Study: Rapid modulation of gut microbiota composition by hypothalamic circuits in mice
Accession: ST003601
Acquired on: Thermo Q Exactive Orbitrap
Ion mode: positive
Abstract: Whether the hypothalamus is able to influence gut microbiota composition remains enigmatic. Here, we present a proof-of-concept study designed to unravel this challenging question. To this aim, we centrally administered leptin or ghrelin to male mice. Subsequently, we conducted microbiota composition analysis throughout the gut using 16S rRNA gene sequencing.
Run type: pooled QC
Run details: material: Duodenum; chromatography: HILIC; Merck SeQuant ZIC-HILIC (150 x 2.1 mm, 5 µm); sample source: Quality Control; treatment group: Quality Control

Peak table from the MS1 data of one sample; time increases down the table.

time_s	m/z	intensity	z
1230	142.097	4.0e4	-
1230	241.049	3.7e4	-
1230	224.971	3.6e4	-
1230	227.954	3.6e4	-
1230	172.133	3.3e4	-
1230	180.087	3.2e4	-
1230	295.226	3.2e4	-
1230	305.912	2.7e4	-
1230	202.180	2.7e4	-
1230	323.931	2.7e4	-
1230	424.305	2.6e4	-
1230	340.921	2.6e4	-
1230	156.102	2.6e4	-
1230	225.123	2.5e4	-
1230	310.986	2.4e4	-
1230	196.004	2.3e4	-
1230	136.112	2.2e4	-
1230	227.045	2.0e4	-
1233	76.039	1.0e6	-
1233	193.974	3.2e5	-
1233	184.003	2.8e5	-
1233	125.986	2.5e5	-
1233	210.964	1.1e5	-
1233	186.019	1.1e5	-
1233	139.018	7.4e4	-
1233	171.006	7.0e4	-
1233	140.001	6.8e4	-
1233	251.990	6.1e4	-
1233	241.961	5.9e4	-
1233	129.139	5.3e4	-
1233	199.108	4.6e4	-
1233	217.155	4.5e4	-
1233	222.998	4.4e4	-
1233	237.924	4.2e4	-
1233	152.054	3.9e4	-
1233	255.944	3.7e4	-
1233	150.091	3.3e4	-
1233	302.914	3.2e4	-
1233	142.976	2.6e4	-
1233	73.084	2.5e4	-
1233	186.076	2.3e4	-
1233	145.108	2.3e4	-
1233	174.112	2.2e4	-
1233	222.134	2.2e4	-
1233	122.071	2.1e4	-
1236	102.034	2.1e5	-
1236	122.547	1.4e5	-
1236	198.010	3.1e4	-
1236	95.064	3.0e4	-
1236	295.941	2.6e4	-
1236	237.006	2.3e4	-
1239	164.107	4.0e4	-
1239	218.984	2.3e4	-
1239	202.144	2.3e4	-
1239	188.164	2.0e4	-
1242	83.058	3.1e5	-
1242	244.035	4.4e4	-
1242	172.108	2.8e4	-
1242	312.931	2.5e4	-
1246	203.009	4.2e4	-
1249	104.071	5.5e5	-
1249	90.094	3.9e4	-
1249	285.912	3.1e4	-
1249	192.108	2.6e4	-
1255	216.196	2.0e4	-
1258	76.039	6.0e5	-
1258	174.953	2.3e4	-
1258	244.191	2.2e4	-
1268	226.165	2.6e4	-
1268	163.133	2.1e4	-
1274	186.124	2.2e4	-
1278	83.058	3.2e5	-
1278	168.102	2.1e4	-
1281	114.069	2.6e5	-
1281	348.070	3.0e4	-
1281	95.063	3.0e4	-
1281	210.124	2.3e4	-
1281	189.102	2.2e4	-
1281	218.981	2.0e4	-
1284	307.282	2.3e4	-
1284	183.113	2.0e4	-
1287	83.081	9.2e4	-
1290	424.305	2.7e4	-
1290	191.962	2.5e4	-
1290	251.185	2.2e4	-
1297	104.071	9.8e5	-
1297	121.083	2.6e4	-
1297	77.036	2.5e4	-
1300	208.133	2.1e4	-
1303	81.047	8.9e4	-
1303	392.315	2.5e4	-
1303	283.103	2.2e4	-
1307	89.107	7.4e5	1
1310	114.062	1.2e5	-
1310	195.113	2.3e4	-
1310	214.118	2.1e4	-
1310	230.186	2.0e4	-
1313	79.990	5.6e5	-
1313	141.113	5.1e5	-
1313	250.972	3.2e4	-
1313	132.003	2.9e4	-
1313	225.207	2.9e4	-
1313	174.953	2.8e4	-
1313	476.305	2.5e4	-
1313	184.108	2.4e4	-
1313	206.154	2.3e4	-
1313	393.297	2.2e4	-
1313	144.138	2.0e4	-
1316	83.080	1.3e5	-
1316	95.057	3.1e4	-
1316	106.039	2.7e4	-
1316	137.107	2.2e4	-
1316	169.133	2.2e4	-
1316	400.320	2.1e4	-
1316	148.935	2.1e4	-
1316	353.268	2.0e4	-
1319	209.946	1.5e5	-
1319	81.064	4.1e4	-
1319	128.143	2.8e4	-
1319	156.113	2.3e4	-
1319	224.128	2.2e4	-
1319	391.283	2.2e4	-
1319	115.050	2.1e4	-
1322	115.070	1.2e6	-
1322	124.100	6.5e5	-
1322	94.062	4.8e5	-
1322	91.052	1.8e5	-
1322	114.062	1.7e5	-
1322	74.071	1.4e5	-
1322	121.081	5.0e4	-
1322	164.092	4.9e4	-
1322	142.939	4.8e4	-
1322	170.081	3.7e4	-
1322	203.971	2.8e4	-
1322	134.966	2.8e4	-
1322	145.097	2.3e4	-
1322	228.007	2.3e4	-
1322	152.118	2.2e4	-
1332	83.041	1.1e5	-
1332	216.196	2.3e4	-
1332	174.149	2.1e4	-
1335	130.159	7.7e5	-
1335	124.059	5.1e4	-
1335	251.185	2.0e4	-
1339	83.022	2.2e4	-
1339	240.096	2.1e4	-
1345	171.113	2.8e4	-
1345	136.112	2.4e4	-
1348	138.116	1.1e6	-
1348	125.076	1.0e6	-
1348	79.043	8.3e5	-
1348	138.091	8.3e5	-
1348	123.055	7.7e5	-
1348	61.040	6.3e5	-
1348	227.125	5.9e5	-
1348	133.032	5.4e5	-
1348	91.052	5.3e5	-
1348	141.113	5.1e5	-
1348	106.050	4.8e5	-
1348	162.076	4.7e5	-
1348	70.065	4.6e5	-
1348	84.057	4.4e5	-
1348	131.081	4.1e5	-
1348	121.065	4.0e5	-
1348	133.098	3.9e5	-
1348	152.054	3.5e5	-
1348	77.091	3.4e5	-
1348	180.086	3.2e5	-
1348	114.062	3.1e5	-
1348	129.105	2.8e5	-
1348	114.070	2.5e5	1
1348	117.066	2.2e5	-
1348	175.109	2.1e5	-
1348	148.060	2.0e5	-
1348	151.096	1.7e5	-
1348	372.310	1.7e5	-
1348	110.057	1.6e5	-
1348	96.044	1.4e5	-
1348	160.076	1.4e5	-
1348	103.087	1.4e5	-
1348	114.033	1.1e5	-
1348	102.066	1.1e5	-
1348	144.081	9.0e4	-
1348	77.036	9.0e4	-
1348	201.991	8.3e4	-
1348	172.097	5.8e4	-
1348	186.076	5.5e4	-
1348	114.073	4.8e4	-
1348	93.065	4.7e4	-
1348	89.079	4.6e4	-
1348	170.117	4.4e4	-
1348	154.086	4.3e4	-
1348	396.310	4.0e4	-
1348	146.060	3.5e4	-
1348	232.912	3.3e4	-
1348	115.123	3.0e4	-
1348	424.305	2.9e4	-
1348	257.934	2.9e4	-
1348	369.263	2.9e4	-
1348	113.107	2.9e4	-
